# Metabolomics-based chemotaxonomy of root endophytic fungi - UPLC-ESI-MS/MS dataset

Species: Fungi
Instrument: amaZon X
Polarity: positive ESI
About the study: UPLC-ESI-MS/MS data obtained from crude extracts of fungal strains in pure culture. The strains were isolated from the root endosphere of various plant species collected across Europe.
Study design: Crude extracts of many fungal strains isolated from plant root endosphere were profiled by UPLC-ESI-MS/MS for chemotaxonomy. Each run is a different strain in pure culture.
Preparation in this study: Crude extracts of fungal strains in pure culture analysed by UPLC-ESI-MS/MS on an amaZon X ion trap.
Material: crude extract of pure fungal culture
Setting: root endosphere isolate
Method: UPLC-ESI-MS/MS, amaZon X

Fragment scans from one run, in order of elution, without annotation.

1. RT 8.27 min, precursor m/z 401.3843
129.038,"83"
183.060,"70"
201.076,"999"
202.092,"105"
311.074,"153"
312.045,"44"
329.069,"353"
383.154,"84"

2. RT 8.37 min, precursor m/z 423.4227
179.147,"187"
205.080,"156"
223.173,"189"
241.205,"175"
263.287,"265"
265.146,"155"
277.100,"452"
295.130,"946"
297.027,"156"
310.043,"351"
321.171,"181"
323.137,"170"
324.374,"979"
325.292,"596"
337.138,"176"
348.143,"203"
350.147,"145"
351.099,"423"
352.057,"195"
363.053,"150"
369.141,"861"
370.141,"150"
375.240,"145"
376.013,"342"
379.263,"255"
380.175,"195"
386.095,"332"
387.135,"528"
403.197,"176"
404.266,"412"
404.805,"190"
405.119,"999"
405.336,"217"
406.156,"325"
407.272,"326"
415.203,"153"

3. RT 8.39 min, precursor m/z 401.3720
111.135,"52"
129.059,"135"
136.082,"106"
147.043,"46"
183.094,"121"
201.038,"999"
202.109,"145"
311.073,"216"
313.076,"45"
329.012,"272"
330.095,"84"
354.089,"48"
365.046,"49"
382.230,"159"
383.118,"138"
383.324,"46"
384.221,"95"

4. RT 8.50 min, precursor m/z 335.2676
131.150,"64"
133.136,"173"
139.018,"80"
147.075,"86"
161.135,"104"
167.114,"63"
171.010,"106"
173.045,"74"
175.135,"269"
195.101,"339"
205.116,"79"
217.036,"69"
219.046,"93"
227.241,"99"
231.123,"194"
233.085,"75"
235.120,"117"
236.011,"81"
241.022,"77"
249.117,"84"
259.141,"228"
260.944,"70"
263.003,"291"
263.173,"212"
276.237,"323"
277.254,"170"
279.204,"109"
290.260,"65"
292.147,"129"
294.220,"74"
297.128,"76"
299.138,"192"
315.177,"533"
316.248,"102"
317.197,"999"
318.195,"519"

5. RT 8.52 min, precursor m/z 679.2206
331.114,"81"
332.131,"79"
349.123,"123"
350.123,"148"
365.190,"65"
367.136,"999"
368.123,"428"
369.134,"49"
510.241,"74"
511.077,"654"
512.084,"120"
642.253,"64"

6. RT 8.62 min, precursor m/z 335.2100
123.032,"143"
125.147,"62"
135.106,"86"
139.023,"82"
151.100,"247"
166.995,"60"
173.022,"58"
183.957,"51"
194.982,"68"
204.993,"50"
207.127,"82"
215.089,"48"
222.897,"52"
232.022,"55"
233.085,"999"
233.216,"155"
234.090,"130"
245.912,"146"
247.111,"122"
273.108,"57"
274.959,"74"
276.212,"53"
287.032,"72"
289.085,"49"
298.053,"53"
299.295,"77"
300.210,"48"
300.979,"58"
305.198,"61"
311.366,"91"
315.113,"380"
316.134,"184"
316.308,"77"
317.164,"597"
317.297,"80"
329.025,"64"

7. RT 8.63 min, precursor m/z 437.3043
303.064,"999"
304.055,"176"
391.152,"79"
392.234,"46"
393.287,"51"
407.220,"49"
417.162,"82"
418.153,"73"
419.165,"104"

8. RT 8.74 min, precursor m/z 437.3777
166.805,"63"
177.012,"50"
186.209,"47"
199.991,"46"
228.987,"86"
230.022,"78"
243.040,"133"
253.991,"80"
261.047,"156"
266.178,"44"
267.991,"44"
270.146,"150"
280.991,"48"
283.116,"91"
287.032,"103"
303.050,"999"
304.042,"170"
319.134,"83"
321.103,"45"
323.085,"160"
324.162,"109"
329.115,"62"
375.192,"103"
377.256,"57"
379.023,"70"
390.996,"69"
391.297,"45"
392.182,"85"
395.267,"71"
407.139,"116"
417.993,"56"
418.290,"218"
419.205,"311"
420.287,"46"
421.082,"227"
428.188,"75"

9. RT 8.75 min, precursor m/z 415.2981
117.131,"43"
119.128,"999"
120.117,"65"
133.088,"177"
259.004,"43"
277.024,"49"
279.047,"64"
295.042,"222"
397.135,"195"
398.222,"55"

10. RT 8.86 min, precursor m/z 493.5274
247.103,"57"
267.083,"41"
295.129,"85"
301.189,"100"
346.136,"397"
347.178,"72"
349.195,"89"
394.112,"812"
395.148,"221"
422.176,"51"
448.202,"198"
449.174,"66"
465.226,"999"
466.182,"223"

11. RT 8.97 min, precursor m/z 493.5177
219.131,"55"
267.078,"42"
295.101,"60"
301.191,"64"
346.151,"370"
347.152,"52"
349.112,"71"
394.135,"815"
395.149,"220"
448.231,"256"
449.213,"95"
465.239,"999"
466.219,"352"

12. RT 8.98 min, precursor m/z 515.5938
177.048,"146"
283.094,"166"
297.022,"69"
309.197,"312"
318.062,"109"
341.152,"92"
367.959,"67"
369.195,"75"
370.083,"95"
379.983,"67"
381.023,"89"
384.272,"68"
417.297,"69"
430.014,"92"
447.116,"110"
456.270,"152"
459.178,"71"
467.022,"79"
468.107,"95"
469.026,"168"
469.996,"79"
470.304,"72"
471.125,"156"
471.310,"70"
472.210,"69"
476.512,"85"
479.238,"66"
487.245,"999"
488.228,"418"
496.246,"137"
496.924,"80"
497.265,"397"
498.264,"155"
498.491,"138"
499.327,"94"
499.711,"124"

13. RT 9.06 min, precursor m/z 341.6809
155.145,"46"
184.202,"121"
186.205,"999"
200.174,"263"
201.160,"77"
322.106,"41"

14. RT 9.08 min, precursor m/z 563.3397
221.092,"41"
295.076,"41"
300.112,"71"
314.172,"40"
363.164,"61"
396.025,"50"
419.273,"46"
429.229,"40"
435.165,"41"
465.143,"129"
491.083,"242"
492.104,"46"
519.208,"999"
520.175,"243"
529.172,"52"
544.212,"141"
545.193,"102"
546.258,"120"
547.238,"66"

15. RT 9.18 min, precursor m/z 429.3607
127.092,"195"
139.112,"81"
161.141,"78"
177.166,"82"
197.080,"96"
217.116,"250"
225.062,"155"
231.138,"117"
243.150,"137"
253.144,"148"
257.143,"99"
267.130,"74"
269.222,"141"
270.197,"81"
271.178,"418"
272.181,"99"
273.179,"89"
283.140,"81"
285.192,"740"
286.208,"177"
286.997,"96"
287.226,"112"
295.042,"72"
313.205,"205"
315.225,"140"
328.250,"77"
341.162,"159"
355.129,"134"
383.258,"88"
391.253,"161"
392.317,"82"
393.303,"156"
394.242,"114"
409.335,"999"
410.320,"486"
411.206,"507"

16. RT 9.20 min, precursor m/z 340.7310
137.133,"113"
155.090,"194"
184.199,"42"
186.202,"901"
187.223,"122"
198.196,"49"
200.189,"999"
201.188,"97"
320.218,"66"
321.231,"63"
322.209,"111"
323.179,"86"

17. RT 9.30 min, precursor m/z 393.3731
225.209,"44"
239.178,"45"
247.102,"67"
247.897,"65"
264.991,"55"
270.209,"68"
279.093,"106"
283.191,"48"
293.158,"148"
294.000,"56"
301.240,"64"
333.068,"122"
334.084,"48"
335.210,"56"
337.292,"43"
340.147,"46"
341.199,"41"
345.147,"43"
346.272,"42"
348.111,"67"
352.022,"46"
357.179,"46"
363.281,"48"
366.183,"76"
373.200,"134"
374.200,"126"
375.227,"999"
376.057,"80"
377.272,"77"

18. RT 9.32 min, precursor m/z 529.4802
250.142,"55"
252.116,"55"
314.866,"54"
317.094,"48"
333.115,"56"
335.228,"64"
354.178,"56"
355.022,"45"
364.900,"48"
375.311,"75"
377.147,"56"
382.147,"92"
388.164,"44"
399.297,"46"
403.172,"105"
410.167,"70"
434.048,"42"
469.295,"62"
471.991,"106"
475.151,"61"
481.083,"42"
481.678,"60"
485.224,"90"
493.249,"74"
494.283,"87"
501.243,"999"
502.189,"210"
502.452,"54"
503.141,"71"
510.314,"127"
511.141,"143"
511.418,"84"
512.146,"259"
512.496,"72"
513.114,"42"
520.803,"82"

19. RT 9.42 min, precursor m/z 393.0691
155.084,"106"
167.138,"111"
179.130,"118"
199.149,"166"
209.008,"67"
213.147,"70"
222.772,"81"
261.272,"109"
265.027,"72"
268.252,"222"
279.034,"108"
280.084,"110"
291.229,"107"
292.210,"105"
293.183,"103"
301.196,"122"
305.228,"80"
309.145,"68"
317.194,"999"
319.214,"136"
320.804,"70"
323.272,"93"
327.960,"92"
332.976,"119"
335.195,"88"
337.160,"102"
348.217,"65"
370.242,"88"
373.331,"323"
374.201,"285"
374.955,"71"
375.234,"563"
376.308,"320"
377.103,"73"
377.870,"87"
383.178,"107"

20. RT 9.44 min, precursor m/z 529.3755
185.100,"78"
243.150,"170"
259.171,"135"
265.162,"104"
334.115,"90"
355.175,"99"
371.165,"86"
399.067,"76"
410.207,"137"
411.274,"225"
429.364,"80"
444.084,"79"
456.309,"255"
456.478,"101"
469.258,"119"
471.266,"87"
473.087,"75"
484.162,"211"
486.114,"91"
489.975,"83"
490.307,"88"
494.131,"141"
494.869,"90"
501.206,"358"
501.943,"96"
502.172,"107"
502.325,"75"
505.233,"110"
510.277,"341"
510.854,"179"
511.302,"999"
512.273,"415"
512.432,"119"
513.252,"186"
518.785,"85"
519.240,"117"

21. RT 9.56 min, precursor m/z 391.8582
130.174,"104"
140.944,"202"
149.068,"296"
170.991,"156"
176.975,"129"
219.147,"106"
232.866,"99"
247.084,"252"
252.272,"126"
259.053,"146"
275.334,"130"
279.084,"93"
280.960,"176"
299.147,"113"
309.206,"177"
310.116,"132"
317.303,"142"
319.208,"166"
330.148,"102"
331.130,"105"
333.190,"196"
345.022,"116"
346.273,"260"
346.959,"193"
350.022,"98"
362.303,"178"
365.209,"97"
369.273,"260"
369.834,"144"
372.045,"225"
372.960,"112"
373.205,"796"
375.188,"999"
381.272,"157"
383.773,"117"
390.338,"156"

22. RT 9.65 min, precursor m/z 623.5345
351.128,"79"
369.112,"409"
370.141,"85"
405.124,"50"
423.186,"999"
424.177,"198"
441.158,"144"
477.213,"420"
478.252,"90"
495.224,"452"
496.239,"77"
551.171,"758"
552.141,"168"
569.154,"701"
570.176,"195"

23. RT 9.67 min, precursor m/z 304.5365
150.991,"47"
212.221,"999"
213.237,"133"
232.959,"44"
285.207,"235"
286.085,"48"
289.207,"79"

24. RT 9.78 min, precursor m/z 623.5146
209.084,"43"
247.741,"65"
296.084,"51"
329.148,"51"
337.313,"53"
349.181,"59"
351.050,"140"
369.142,"569"
374.147,"57"
423.170,"999"
424.198,"58"
433.214,"65"
441.121,"228"
441.201,"48"
477.236,"502"
478.267,"168"
495.248,"555"
496.161,"87"
496.433,"83"
511.251,"60"
551.169,"692"
552.078,"146"
569.208,"625"
570.105,"74"
576.091,"46"
584.053,"52"
588.959,"47"
594.407,"63"
604.116,"88"
604.527,"50"
605.240,"137"
606.056,"67"
606.351,"47"
607.130,"53"
607.373,"80"
607.685,"45"

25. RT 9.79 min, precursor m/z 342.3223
155.133,"999"
156.137,"112"
186.205,"990"
187.210,"105"

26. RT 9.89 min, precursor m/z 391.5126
153.053,"131"
185.032,"233"
190.959,"119"
194.904,"105"
217.094,"138"
233.224,"187"
238.147,"118"
257.061,"344"
267.091,"284"
273.188,"110"
277.118,"123"
289.143,"112"
301.159,"187"
301.365,"206"
309.320,"113"
317.241,"617"
319.109,"100"
321.162,"229"
329.071,"123"
330.866,"120"
331.153,"239"
332.088,"999"
333.128,"324"
335.268,"167"
337.246,"496"
346.336,"127"
347.188,"201"
349.167,"111"
355.322,"107"
356.361,"100"
364.116,"94"
365.144,"138"
372.130,"156"
373.231,"781"
375.028,"94"
375.229,"129"

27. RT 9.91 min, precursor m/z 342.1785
155.148,"999"
156.106,"89"
186.220,"995"
187.181,"199"
296.231,"128"
323.135,"241"

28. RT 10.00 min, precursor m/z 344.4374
102.135,"532"
120.119,"999"
121.156,"54"
300.328,"637"
301.354,"168"

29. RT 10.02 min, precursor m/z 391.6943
125.076,"114"
135.059,"115"
149.048,"265"
177.102,"112"
183.071,"160"
215.112,"98"
235.183,"215"
239.082,"130"
244.960,"105"
249.072,"201"
251.114,"134"
268.193,"360"
275.205,"122"
277.101,"114"
279.102,"202"
283.038,"121"
291.150,"109"
301.236,"315"
317.092,"215"
319.177,"157"
322.654,"132"
331.015,"130"
332.078,"879"
333.156,"389"
337.219,"431"
346.087,"205"
353.102,"112"
372.241,"143"
372.398,"112"
373.252,"999"
374.172,"290"
374.445,"155"
375.244,"222"
378.825,"136"
382.091,"128"
382.772,"122"

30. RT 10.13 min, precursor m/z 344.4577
120.091,"999"
153.115,"55"
157.803,"108"
163.209,"123"
186.195,"352"
207.147,"45"
240.188,"228"
242.178,"59"
243.272,"53"
244.842,"79"
251.022,"43"
261.022,"42"
267.272,"78"
268.292,"72"
281.173,"41"
298.266,"148"
300.300,"936"
307.302,"81"
309.209,"41"
311.272,"59"
325.045,"89"
326.093,"119"
327.193,"150"
333.020,"85"
339.897,"50"
342.272,"225"

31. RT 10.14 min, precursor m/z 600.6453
244.152,"52"
564.366,"106"
565.335,"96"
581.338,"75"
582.417,"999"
583.371,"419"
584.363,"119"

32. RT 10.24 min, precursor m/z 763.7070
369.064,"40"
423.212,"86"
441.195,"130"
465.153,"96"
477.208,"52"
491.132,"98"
495.203,"79"
519.166,"42"
545.186,"103"
563.164,"99"
617.154,"49"
665.211,"62"
691.204,"359"
692.206,"94"
719.301,"999"
720.259,"346"

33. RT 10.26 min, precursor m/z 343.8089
100.076,"999"
101.103,"63"
102.141,"128"
106.053,"59"
118.088,"68"
120.126,"149"
133.084,"70"
147.053,"50"
149.144,"138"
162.928,"68"
177.130,"50"
182.115,"72"
184.238,"515"
187.227,"244"
189.015,"100"
202.141,"74"
203.146,"96"
221.022,"55"
240.288,"274"
243.184,"102"
244.965,"54"
245.252,"136"
261.209,"104"
282.301,"65"
283.158,"178"
283.960,"70"
287.044,"60"
297.131,"55"
298.252,"53"
300.280,"225"
312.053,"66"
323.972,"50"
324.280,"77"
325.308,"52"
326.243,"265"
328.335,"52"

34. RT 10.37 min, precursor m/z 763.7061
317.158,"163"
423.143,"133"
424.189,"111"
441.173,"99"
465.219,"143"
467.187,"160"
468.235,"92"
491.107,"87"
545.278,"74"
563.055,"79"
564.140,"74"
590.290,"80"
617.249,"105"
618.257,"68"
622.175,"95"
635.239,"149"
643.428,"107"
644.444,"91"
665.260,"113"
691.229,"357"
692.337,"144"
701.362,"106"
715.589,"75"
716.329,"85"
719.338,"999"
720.288,"510"
721.294,"160"
725.297,"93"
726.286,"110"
727.348,"127"
743.333,"353"
744.211,"368"
744.529,"74"
745.320,"228"
746.393,"151"
761.392,"178"

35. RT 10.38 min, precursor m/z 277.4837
107.031,"236"
109.110,"123"
111.115,"101"
119.091,"340"
121.083,"335"
131.086,"109"
133.149,"349"
135.124,"370"
137.146,"141"
147.141,"480"
149.116,"719"
151.042,"118"
159.135,"284"
161.042,"684"
161.803,"101"
163.139,"155"
164.126,"146"
165.130,"276"
171.091,"227"
173.202,"243"
175.137,"661"
179.154,"355"
185.064,"450"
189.073,"471"
190.236,"101"
203.111,"119"
207.029,"213"
208.235,"160"
217.097,"151"
221.048,"138"
231.156,"575"
235.121,"372"
241.223,"337"
259.169,"999"
259.922,"103"
260.132,"257"

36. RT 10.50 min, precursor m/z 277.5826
105.067,"243"
107.122,"124"
117.069,"134"
119.087,"84"
121.090,"278"
133.125,"160"
135.077,"368"
144.959,"105"
147.123,"157"
149.028,"658"
159.091,"310"
161.144,"213"
163.138,"553"
171.101,"119"
173.135,"112"
175.127,"368"
177.087,"481"
179.109,"287"
185.091,"234"
189.038,"150"
193.153,"93"
195.142,"219"
199.150,"140"
203.050,"180"
205.031,"88"
207.088,"100"
213.084,"129"
217.196,"169"
221.193,"336"
231.152,"332"
233.774,"76"
235.106,"253"
241.202,"999"
258.253,"121"
259.097,"374"
259.991,"83"

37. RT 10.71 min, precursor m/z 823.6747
369.108,"184"
405.111,"49"
423.199,"366"
424.185,"93"
441.207,"86"
477.199,"375"
478.132,"61"
551.097,"128"
569.174,"629"
570.216,"108"
605.164,"44"
623.213,"999"
624.223,"319"
625.178,"58"
641.255,"116"
677.253,"452"
678.330,"131"
695.244,"307"
696.237,"95"
751.277,"510"
752.223,"140"
753.236,"68"
769.284,"790"
770.266,"242"
804.347,"57"

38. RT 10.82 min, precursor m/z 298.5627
136.991,"79"
159.084,"86"
163.139,"133"
169.116,"49"
171.035,"199"
183.105,"383"
190.772,"52"
195.100,"41"
203.021,"67"
234.146,"88"
243.158,"108"
251.178,"87"
253.117,"100"
261.109,"198"
262.233,"195"
279.192,"999"
280.222,"484"

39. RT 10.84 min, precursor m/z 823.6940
369.096,"240"
423.133,"333"
443.143,"82"
477.220,"210"
551.232,"122"
569.157,"407"
605.229,"77"
623.220,"999"
624.253,"209"
677.271,"458"
678.339,"161"
695.298,"337"
696.273,"69"
703.497,"166"
713.281,"67"
719.506,"78"
739.198,"101"
743.390,"80"
751.338,"358"
752.371,"136"
760.282,"84"
769.261,"548"
770.266,"161"
775.498,"298"
775.621,"96"
776.484,"96"
785.395,"142"
787.451,"73"
793.525,"246"
794.424,"167"
803.472,"189"
804.226,"128"
804.484,"143"
805.450,"392"
806.302,"205"
817.446,"120"

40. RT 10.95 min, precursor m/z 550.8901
236.039,"999"
237.083,"63"
238.063,"254"
294.088,"552"
295.102,"61"
425.106,"60"
465.267,"116"
532.174,"43"
